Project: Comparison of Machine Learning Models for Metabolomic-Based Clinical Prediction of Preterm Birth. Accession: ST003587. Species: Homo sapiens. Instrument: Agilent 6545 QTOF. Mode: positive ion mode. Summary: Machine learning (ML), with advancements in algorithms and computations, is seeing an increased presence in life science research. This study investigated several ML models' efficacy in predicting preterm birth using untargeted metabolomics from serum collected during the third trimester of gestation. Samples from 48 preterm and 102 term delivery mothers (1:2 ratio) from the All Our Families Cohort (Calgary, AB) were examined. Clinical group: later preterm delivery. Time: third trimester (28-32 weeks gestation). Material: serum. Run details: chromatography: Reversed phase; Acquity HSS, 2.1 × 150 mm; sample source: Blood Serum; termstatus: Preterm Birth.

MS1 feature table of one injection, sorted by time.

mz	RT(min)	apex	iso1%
402.247	8.12	1.5e3	-
349.161	8.12	1.3e3	25
330.166	8.12	1.2e3	-
281.135	8.12	7.4e2	-
492.179	8.12	7.2e2	-
373.273	8.12	6.5e2	-
417.244	8.12	5.9e2	-
385.221	8.12	4.5e3	21
232.601	8.12	1.6e3	-
199.169	8.12	5.7e2	-
435.233	8.13	6.3e2	-
267.119	8.13	6.2e2	-
265.104	8.14	2.7e3	-
347.218	8.14	8.5e2	-
156.578	8.15	1.1e3	-
271.130	8.16	7.0e2	-
286.274	8.16	3.8e3	22
233.114	8.16	1.5e3	-
337.161	8.16	9.1e2	-
157.083	8.18	9.4e2	-
307.150	8.19	9.2e2	-
230.113	8.19	7.1e2	-
630.386	8.19	6.0e2	-
351.176	8.19	1.7e3	24
285.065	8.19	1.3e3	-
325.161	8.19	9.3e2	-
359.218	8.19	8.0e2	-
383.172	8.19	7.2e2	-
379.208	8.19	6.5e2	-
450.320	8.20	2.2e3	29
302.304	8.20	1.7e3	-
432.309	8.20	1.5e3	32
140.068	8.20	1.1e3	-
244.637	8.20	1.0e3	39
257.070	8.20	9.0e2	-
183.069	8.20	6.3e2	-
365.192	8.20	5.8e2	-
414.299	8.21	2.2e3	24
179.143	8.21	1.2e3	-
219.135	8.21	1.1e3	-
265.147	8.21	1.0e3	-
224.095	8.21	5.8e2	-
353.156	8.21	1.4e3	-
265.176	8.21	1.1e3	-
347.266	8.21	9.0e2	-
439.192	8.21	6.7e2	-
299.146	8.22	3.7e3	14
421.181	8.22	9.8e2	-
608.373	8.22	6.5e2	73
255.099	8.23	1.3e3	-
437.177	8.23	1.1e3	26
309.130	8.24	2.6e3	20
248.162	8.24	1.3e3	-
233.150	8.24	1.4e3	-
264.096	8.24	1.1e3	-
242.115	8.24	6.4e2	-
240.120	8.25	2.2e3	-
253.140	8.25	9.5e2	-
176.143	8.26	2.7e3	11
343.207	8.26	1.0e3	-
345.130	8.26	6.6e2	-
213.147	8.26	6.4e2	-
275.123	8.26	6.3e2	-
404.205	8.26	1.6e3	-
387.179	8.27	2.1e3	23
425.135	8.27	1.4e3	24
189.090	8.27	8.5e2	-
586.359	8.27	8.3e2	62
564.848	8.27	5.7e2	-
405.187	8.27	3.0e3	25
207.135	8.27	1.7e3	-
359.182	8.28	2.1e3	27
564.347	8.28	1.0e3	-
291.206	8.28	7.6e2	-
295.151	8.29	1.1e3	-
542.835	8.29	5.9e2	-
303.216	8.29	1.1e3	-
285.205	8.30	1.7e3	-
259.130	8.30	1.2e3	-
158.962	8.31	4.4e3	-
335.181	8.31	2.9e3	18
262.177	8.31	1.4e3	-
61.007	8.31	8.9e2	-
191.599	8.31	7.7e2	-
520.320	8.32	1.3e3	52
379.171	8.32	1.1e3	-
126.075	8.33	7.0e2	-
341.170	8.33	6.1e2	-
160.957	8.33	7.7e2	-
396.239	8.33	5.8e2	-
542.333	8.34	1.0e3	-
374.226	8.34	6.0e2	-
251.088	8.35	7.4e2	-
437.177	8.35	6.4e2	-
309.130	8.36	1.8e3	18
681.436	8.37	7.3e2	-
498.307	8.37	1.0e3	52
476.185	8.38	1.0e3	-
281.172	8.38	1.0e3	-
316.283	8.38	9.2e2	-
